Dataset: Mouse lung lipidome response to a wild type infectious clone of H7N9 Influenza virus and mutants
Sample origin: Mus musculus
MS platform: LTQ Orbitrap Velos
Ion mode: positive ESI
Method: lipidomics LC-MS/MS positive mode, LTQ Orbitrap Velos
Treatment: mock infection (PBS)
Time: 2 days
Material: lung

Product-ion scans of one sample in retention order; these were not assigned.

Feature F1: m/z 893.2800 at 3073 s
355.1125   210
356.2391   284
369.1979   204
370.1278   267
446.3113   275
605.6931   320
637.3101   216
707.7531   181
728.2725   999
729.8507   272
730.6813   184
754.7201   285
755.9561   253
756.7446   214
806.6176   176
808.6000   532
829.8889   895
830.9827   206
833.5906   673
834.6740   294
875.6794   478
876.6487   232

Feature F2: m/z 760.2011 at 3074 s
125.0002   30
149.0451   29
184.0735   999
185.0775   33
186.0781   12
223.0638   66
225.0429   38
266.9988   15
281.0519   64
285.0100   117
299.0625   88
341.0189   52
355.0704   267
359.0292   95
371.1003   11
429.0886   28

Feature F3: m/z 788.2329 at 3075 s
183.9624   401
267.0334   95
341.0229   57
355.0590   394
371.0543   438
429.1408   129
445.0941   199
491.0715   94
581.2047   251
603.5597   873
623.2914   91
645.6629   56
646.5347   796
647.5396   389
683.1046   60
728.5038   180
729.5503   226
743.5005   63
744.4963   999
745.5731   251
769.7820   73
770.5991   63

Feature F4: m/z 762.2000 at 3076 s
183.9885   305
266.9463   120
267.8989   73
268.9222   104
341.0442   80
342.9285   83
355.0165   833
356.0078   473
357.0238   746
371.0342   887
372.0286   466
373.0434   999
373.7772   77
375.0231   56
429.0390   185
430.1588   152
431.0747   264
445.0847   309
446.0956   249
447.0813   588
577.4972   143
702.6080   57

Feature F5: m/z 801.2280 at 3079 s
184.0272   508
184.9986   113
478.4246   211
489.2312   203
518.3774   107
525.7736   108
562.9865   292
580.1213   113
582.2637   118
594.2793   172
605.6360   999
606.5839   363
628.6372   107
629.6371   305
630.7125   114
672.7085   276
740.3368   159
741.5055   876
742.4857   479
754.6688   224
782.7891   649
783.7141   429

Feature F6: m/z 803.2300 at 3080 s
184.0298   464
565.2244   125
566.2015   136
611.6753   252
617.6060   116
619.3635   145
620.5361   183
651.4530   119
661.5535   300
666.5343   180
679.6537   143
727.4164   114
743.6788   999
744.5592   653
745.8849   134
754.6512   131
759.5642   653
760.4990   324
767.5432   123
774.1716   195
784.6985   666
785.6769   360

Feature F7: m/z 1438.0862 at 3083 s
705.6188   16
706.5642   895
707.4630   19
720.5983   138
732.5763   999
733.5465   39
746.6259   140
791.6528   12
817.6842   17
889.6093   65
915.6635   68
916.6066   22
1379.0756   56

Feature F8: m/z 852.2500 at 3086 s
355.0913   305
356.1441   215
357.0793   169
371.1660   90
373.1766   98
429.1331   80
446.1890   56
447.1967   123
476.4797   68
478.3817   77
503.1458   61
505.1881   136
577.2819   69
578.5197   64
579.2509   64
667.5753   70
770.6179   57
792.6458   82
793.5833   65
817.0656   999
833.7040   94
834.7700   142

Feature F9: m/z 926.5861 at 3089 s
342.2445   137
432.3167   177
476.3501   144
513.2592   111
584.2595   126
595.6571   143
601.6198   110
651.5966   125
657.5963   121
670.3368   136
728.5531   121
741.9172   116
795.6223   112
810.6307   123
850.9435   147
863.0754   124
866.4054   486
867.8540   196
870.8617   143
897.6959   284
908.6400   999
909.8477   110

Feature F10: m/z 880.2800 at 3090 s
281.0307   188
341.0071   132
342.9596   127
355.1244   999
356.0192   583
357.0323   669
371.1895   153
372.2234   189
373.0968   229
430.0450   237
431.1104   152
445.1573   229
446.1967   213
447.2618   271
504.1642   139
505.0923   296
579.2420   237
793.5793   339
816.5594   259
817.3334   796
820.7900   146
862.6072   160

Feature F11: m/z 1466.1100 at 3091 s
732.6454   577
733.6345   999
734.6268   572
746.7225   77
747.6826   143
748.6686   88
818.6683   14
915.6650   33
916.7131   50
917.6890   34
1407.2516   58

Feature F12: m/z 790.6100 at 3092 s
184.1104   92
185.0648   10
356.1445   22
357.0881   31
371.1620   21
373.1046   27
429.0808   19
431.1474   21
605.6002   999
606.5336   35
607.5836   14
649.5779   421
732.5836   893
755.8237   14
772.5074   20
773.7112   14

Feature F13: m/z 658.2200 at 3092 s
163.0608   68
164.0600   10
181.0709   21
237.0797   999
238.0803   293
239.0763   401
299.0613   13
311.0989   47
312.0992   25
313.0958   45

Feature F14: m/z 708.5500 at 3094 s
125.0001   28
184.0736   999
185.0773   268
186.0780   127

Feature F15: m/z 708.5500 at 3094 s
184.0194   999
185.0131   294
186.0046   152
663.5634   26
690.4816   12
691.5679   12

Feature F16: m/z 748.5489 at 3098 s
183.9978   999
184.8994   11
362.2969   24
364.2970   24
385.4056   10
387.4398   15
388.3339   41
478.3925   13
492.3182   19
496.4080   25
565.5441   42
607.5532   18
650.5193   16
688.6472   26
689.6012   125
690.6473   17
729.6611   12
730.5944   514

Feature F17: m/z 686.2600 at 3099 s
184.1120   108
281.0666   81
297.0702   51
341.0451   84
342.9912   138
355.0343   731
357.0124   140
371.0651   999
373.0541   46
428.9639   483
430.0524   403
431.0667   878
431.9652   48
446.3627   43
505.2629   67
579.1939   230
609.2137   340
626.4653   62
627.3785   62
667.4570   106
668.4739   227
669.2840   147

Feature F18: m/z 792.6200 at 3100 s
183.9689   150
184.8569   21
605.5427   49
606.5743   71
607.5770   376
609.5248   15
620.7098   21
623.5487   447
649.5800   52
650.6206   135
651.5605   999
652.5442   35
711.6008   23
721.5680   20
729.2495   25
729.8770   20
732.6282   24
733.5715   102
734.5791   278
754.6287   23
774.5436   111
775.7504   38

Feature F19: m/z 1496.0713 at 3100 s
93.9518   50
96.9750   60
104.1072   79
125.0004   83
138.9418   60
184.0733   999
246.8900   51
304.3529   62
476.3120   111
508.2810   53
629.0240   72
712.5758   57
928.4528   70
984.5667   66
1073.9313   53
1218.6759   62
1244.0022   81
1297.4025   273
1317.4907   61
1348.7164   64
1435.2288   54

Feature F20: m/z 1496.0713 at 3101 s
729.6571   56
732.6163   340
733.7194   54
734.6469   124
746.5981   150
748.6437   999
750.1906   113
754.5658   115
755.4357   131
756.7440   74
762.7095   111
763.5487   213
764.6639   369
778.6802   115
947.8262   69
1129.7408   497
1130.7369   242
1313.2162   70
1368.3237   210
1424.6200   61
1436.2628   94
1478.2042   101

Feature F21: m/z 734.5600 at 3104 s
184.0419   999
185.0370   264
186.0323   115

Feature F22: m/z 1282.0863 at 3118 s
441.2370   76
518.6565   65
582.3694   101
601.1818   144
607.6647   150
616.6591   90
652.6895   132
673.5880   87
701.1223   999
732.6107   316
733.5690   84
746.7036   105
798.0989   72
800.5400   117
813.5377   105
879.0245   172
927.8921   117
948.6292   90
1018.1315   89
1135.7494   76
1263.5946   113
1265.1102   549

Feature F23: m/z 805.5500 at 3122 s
621.5457   118
622.5120   167
745.6249   886
746.5092   999
747.6464   23

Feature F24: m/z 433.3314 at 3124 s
98.9844   999
100.9887   13
123.1163   11
149.0234   507
208.9530   137
210.9504   185
238.9994   22
320.9174   12
345.0142   13
363.0244   14

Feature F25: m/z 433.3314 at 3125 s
85.0998   323
99.0835   221
127.0603   598
141.0878   714
148.9560   207
167.1339   26
208.8864   33
210.9770   30
275.0884   922
289.0915   999
293.1601   269
307.1975   306
318.8899   74
320.9476   533
321.9946   42
322.9421   301
345.0884   54
370.3192   20
388.4258   22
397.3057   25
415.2404   154
416.2745   42

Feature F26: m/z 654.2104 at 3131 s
184.0924   505
236.9900   401
267.2726   139
367.3719   162
387.1210   425
388.2380   423
396.3075   203
491.8455   140
577.2580   213
590.5905   214
591.5220   479
594.4467   244
597.1491   209
598.3745   180
608.4826   269
609.5121   395
619.5800   163
635.7098   999
636.4974   895
637.4494   309
638.2034   341
645.3707   199

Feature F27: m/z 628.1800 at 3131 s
119.0854   10
237.0796   999
238.0801   301
239.0761   438
311.0984   33
312.1000   11
313.0959   29
341.3062   29
355.0710   19
356.0719   14
357.0680   37

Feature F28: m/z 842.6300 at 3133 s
184.0414   64
476.5651   17
549.5211   15
647.8411   15
655.7335   82
656.6443   116
657.6195   999
658.4835   28
659.5649   40
701.6459   27
754.6669   15
755.6051   15
757.7578   20
766.4274   16
778.6271   18
782.6212   43
783.7195   207
784.6378   514
804.7262   18
806.5327   19
824.5696   123
825.7322   49

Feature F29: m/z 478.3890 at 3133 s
95.0859   47
100.1122   56
102.0210   24
123.1160   34
125.0004   114
149.0230   50
163.0155   170
166.0620   52
181.0259   51
184.0735   999
193.0504   26
225.1772   23
245.9402   24
275.9492   25
326.3644   25
419.2562   433
442.5143   23
459.8592   26

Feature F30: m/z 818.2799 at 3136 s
184.0597   13
265.0169   16
266.9713   63
281.0136   340
297.0786   18
340.9888   118
355.0461   225
371.0735   254
429.0950   539
445.1851   249
503.1066   999
519.1136   133
593.2032   12
633.6598   60
676.5609   33
677.5780   30
725.2085   32
739.1407   12
740.5515   112
741.2756   545
755.2671   249
800.5503   19

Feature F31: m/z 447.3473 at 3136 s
85.0871   191
99.1217   151
141.0265   643
148.9146   44
287.2639   11
289.0247   999
307.1405   292
431.0040   52

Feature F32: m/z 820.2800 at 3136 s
281.0235   322
282.0213   126
283.0698   165
355.0472   207
356.1882   156
357.0663   107
371.0627   195
372.1238   111
373.1886   212
429.0889   184
430.0574   181
431.1057   334
445.1149   149
447.1334   174
503.1226   453
504.1690   359
505.0977   999
521.1876   185
742.6271   251
743.2683   833
757.1560   568
761.5178   408

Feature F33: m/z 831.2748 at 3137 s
183.9891   163
478.3620   154
479.3526   47
492.1436   45
563.0749   62
564.0455   93
574.3105   52
575.3408   40
615.3556   24
623.3852   55
624.2335   29
628.5284   24
645.5671   28
646.6375   30
647.5585   121
648.6798   68
689.6305   42
770.5715   305
771.5178   999
772.5160   411
812.7765   149
813.6028   95

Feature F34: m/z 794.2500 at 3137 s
104.1073   39
149.0455   74
184.0734   999
185.0775   82
237.0788   183
238.0804   80
239.0769   119
283.0508   43
285.0072   48
287.0063   89
299.0639   50
301.0594   68
302.0612   46
341.0161   40
343.0148   67
344.0145   39
355.0700   106
356.0704   87
357.0677   216
358.0689   96
359.0628   77
361.0267   96

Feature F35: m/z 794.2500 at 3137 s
281.0975   67
282.0318   45
283.1172   95
357.0552   72
373.1109   106
430.1216   58
431.1707   177
432.0949   85
433.0583   107
447.1218   103
448.1772   61
449.1251   59
503.1397   54
504.1160   76
505.1612   271
506.1696   218
507.1288   298
521.1897   48
523.2007   72
743.5372   57
745.1113   999
759.1696   325

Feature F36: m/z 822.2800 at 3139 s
280.9780   221
282.0439   286
283.0302   285
357.0553   185
358.0703   166
373.1652   330
374.0147   240
430.1908   197
431.1642   480
432.2407   317
433.1373   177
447.1088   312
504.1270   251
505.1250   846
506.1725   545
507.1376   999
521.1858   199
744.0496   215
745.2405   864
759.2104   543
762.5081   597
763.6307   291

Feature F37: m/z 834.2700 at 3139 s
184.0004   999
185.0010   205
186.0094   37
207.0072   65
207.9689   82
355.0952   161
356.0474   59
357.1500   131
429.2006   35
445.1457   44
627.6050   103
628.6104   39
649.6063   432
655.0475   51
711.3248   34
747.4161   194
757.3834   56
773.7440   44
774.7004   86
775.5702   97
815.9785   92
816.9333   63

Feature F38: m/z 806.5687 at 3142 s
184.0254   999
184.9496   126
496.4903   18
550.3801   12
551.4332   14
622.5730   23
623.5770   59
624.5927   26
746.5900   73
747.5608   448
748.5609   227
789.7792   15

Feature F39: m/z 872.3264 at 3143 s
184.0596   263
478.3901   157
504.3730   77
577.6144   86
588.4569   95
614.3209   98
615.3632   131
665.3455   85
687.7235   429
688.6317   87
704.5442   85
741.1818   193
754.9753   110
794.5842   81
804.7595   199
811.6230   205
812.6265   301
813.5375   201
814.6720   175
853.7074   173
854.6261   999
855.6353   85

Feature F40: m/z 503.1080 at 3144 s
147.0658   67
149.0451   999
167.0556   222
221.0845   180
225.0423   16
239.0950   105
264.2694   24
281.0515   638
283.0334   12
299.0623   753
326.9659   114
341.0187   107
344.9768   482
359.0291   160
415.0369   252

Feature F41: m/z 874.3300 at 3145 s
184.0284   100
300.0621   175
476.4688   107
478.4527   150
558.3604   110
610.5449   86
614.7214   209
639.1245   84
689.7065   999
714.5808   88
733.7150   86
754.5684   447
755.4420   205
776.8881   148
787.6333   161
792.5947   82
800.4941   87
814.8331   156
824.1895   78
838.6541   266
855.8546   153
856.7404   324

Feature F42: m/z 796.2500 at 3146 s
139.1423   47
151.8259   45
167.2119   43
184.0734   999
200.9281   46
259.9912   49
328.8564   43
477.2484   46
478.0381   56
502.5544   42
622.7530   54

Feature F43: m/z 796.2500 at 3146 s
184.0367   11
433.1332   8
507.1704   17
508.2119   9
509.1472   10
736.6323   9
737.5264   34
746.6995   10
747.3710   40
753.6165   8
761.1714   22
796.2437   999

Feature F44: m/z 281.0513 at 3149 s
109.0554   58
113.0945   98
129.0476   59
135.1068   138
163.1265   50
169.0471   99
179.0605   50
183.0624   87
195.0964   66
197.0924   64
205.9006   50
211.1116   55
221.0242   142
235.2206   115
239.1523   231
245.1683   232
253.0797   53
262.1383   63
263.1861   999
264.1888   166
265.1283   51
267.0405   55

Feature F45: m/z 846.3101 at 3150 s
183.9839   475
478.2643   239
496.3292   100
549.2249   93
562.3306   162
564.2921   188
565.0574   106
637.1893   210
639.0527   187
660.7805   141
661.7167   774
663.5074   128
681.0751   115
783.5469   163
785.4634   144
786.5793   533
787.5109   999
810.6067   161
812.7092   108
827.9838   251
828.7109   906
829.5807   102

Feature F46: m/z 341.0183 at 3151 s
91.0576   9
310.9712   6
324.9874   369
326.9655   7
341.0185   999

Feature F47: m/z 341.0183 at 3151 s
123.0694   16
139.0466   15
165.1611   28
179.1816   16
197.1808   19
201.0220   22
212.2657   15
265.2289   17
267.0242   70
281.2881   92
284.2800   17
285.2239   18
295.0806   27
298.2548   16
299.1995   23
304.2869   19
305.1307   32
322.3170   89
323.1942   148
324.9064   999
325.9646   238
326.9025   18

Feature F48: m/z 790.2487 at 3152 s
149.0450   144
163.0635   33
184.0731   195
186.9077   29
221.0847   67
223.0632   116
225.0429   51
237.0794   652
266.9975   54
281.0513   282
285.0102   271
297.0794   46
299.0624   342
341.0190   207
355.0699   999
359.0289   441
371.1012   39
415.0385   76
429.0876   91
557.3904   32
577.9999   29
649.5222   86

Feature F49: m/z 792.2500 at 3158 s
280.9726   83
282.0174   60
283.0730   81
355.0983   65
357.0775   70
371.1310   71
372.1117   56
373.1219   103
429.1386   142
430.1288   101
431.0553   225
445.0692   71
446.0778   51
447.2833   126
503.1422   175
504.1017   170
505.0840   505
521.1157   100
651.6188   181
742.3063   186
743.1913   999
757.2003   300

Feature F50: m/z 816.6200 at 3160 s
184.0050   131
184.9202   20
629.8304   37
630.7811   51
631.5773   532
632.5680   16
633.5281   18
675.5626   999
676.4987   17
753.5323   12
756.8260   29
757.7406   65
758.6107   669
759.6174   12
772.7147   20
773.6285   19
780.7000   16
797.7250   12
798.6949   137
799.5466   25
816.6202   33

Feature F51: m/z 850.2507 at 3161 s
114.9650   59
163.8623   55
175.8139   53
184.0733   999
201.8212   52
261.7368   58
302.0104   316
476.3196   80
478.3243   124
489.1285   52
539.6876   55
587.0341   50
678.3336   68
700.9063   57
763.7008   67

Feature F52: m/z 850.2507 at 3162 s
184.0917   41
281.0309   99
341.0663   56
355.0974   387
371.1049   157
429.1049   115
445.2235   131
476.3394   90
478.4407   104
503.1329   133
519.2190   40
577.0646   105
605.6189   124
606.6067   86
655.4740   41
665.5974   75
790.5161   115
791.5801   70
814.0188   104
815.1631   999
831.6376   54
832.6627   127

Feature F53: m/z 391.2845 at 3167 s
113.0932   332
148.9827   999
167.0404   233
195.0932   11
233.1805   18
247.2063   13
261.0800   191
279.1214   961
279.8700   19
289.2009   18
328.2850   16
333.3701   10
346.2143   14
373.2549   93

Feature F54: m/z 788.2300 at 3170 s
184.0201   105
185.0686   15
266.9550   24
341.0726   17
355.0569   146
371.0709   182
429.1595   57
445.1008   79
491.1924   23
581.2064   18
603.5884   270
646.6070   17
647.5497   992
648.5346   23
665.5419   70
683.1777   15
728.5345   25
729.5769   24
744.5854   29
745.5372   999
769.7113   32
770.6067   39

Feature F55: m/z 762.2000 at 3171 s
120.9664   16
164.0086   41
184.0734   999
185.0771   291
186.0779   221
187.0811   23
223.0639   48
225.0593   15
281.0516   24
285.0081   15
299.0614   32
301.0608   14
355.0703   84
356.0710   41
357.0681   80
359.0273   13
361.0267   14
371.1016   15
431.0889   19
599.5023   14
621.4854   96
719.4629   26

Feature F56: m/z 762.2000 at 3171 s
184.0012   999
185.0020   356
185.9937   270
266.9581   127
267.9232   47
268.9659   84
281.0920   44
343.0246   44
355.0676   544
356.0541   321
357.0373   489
371.0800   537
372.0782   329
373.1062   649
429.1046   169
430.0946   88
431.0959   223
445.1936   172
446.1175   135
447.0899   281
621.5364   362
719.5232   341

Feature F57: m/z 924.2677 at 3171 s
266.9977   61
281.0298   69
341.0413   100
355.0805   345
371.1512   117
429.0771   429
445.2239   93
503.2080   73
519.2300   31
577.3171   66
641.5001   25
642.4395   37
650.9324   37
780.7112   27
805.7939   23
864.6367   40
865.7539   48
873.1406   25
887.6122   92
888.6593   152
889.3418   999
906.9139   24

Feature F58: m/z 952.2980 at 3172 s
206.9984   19
223.0186   17
250.9810   38
266.9736   95
280.9887   173
296.9520   27
325.0106   31
340.9612   242
355.0244   731
355.8510   36
357.0938   27
371.0590   314
414.9974   17
429.0185   999
445.0903   263
503.0600   117
519.0834   76
577.1414   44
593.0819   25
651.1800   53
887.7378   30
889.1365   412

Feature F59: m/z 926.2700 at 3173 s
269.0683   54
332.2050   31
341.1225   78
343.2248   77
355.1279   155
357.1858   125
371.2163   32
372.1086   89
373.1402   32
415.2681   32
429.3338   200
430.1446   172
431.1440   115
446.1306   50
446.9618   32
504.2813   71
732.8752   38
838.8737   42
873.9784   31
875.2295   74
891.1832   999
908.4684   29

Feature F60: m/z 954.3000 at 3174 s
267.9569   133
280.9705   229
282.0104   207
283.0205   147
297.1177   151
341.0638   238
342.0553   257
343.0113   159
355.1718   863
356.1002   274
357.1490   898
357.9091   135
370.9654   684
372.1199   280
373.1635   367
429.0961   760
430.0737   789
431.1698   890
447.2089   555
579.1852   154
890.9667   999
891.6133   198
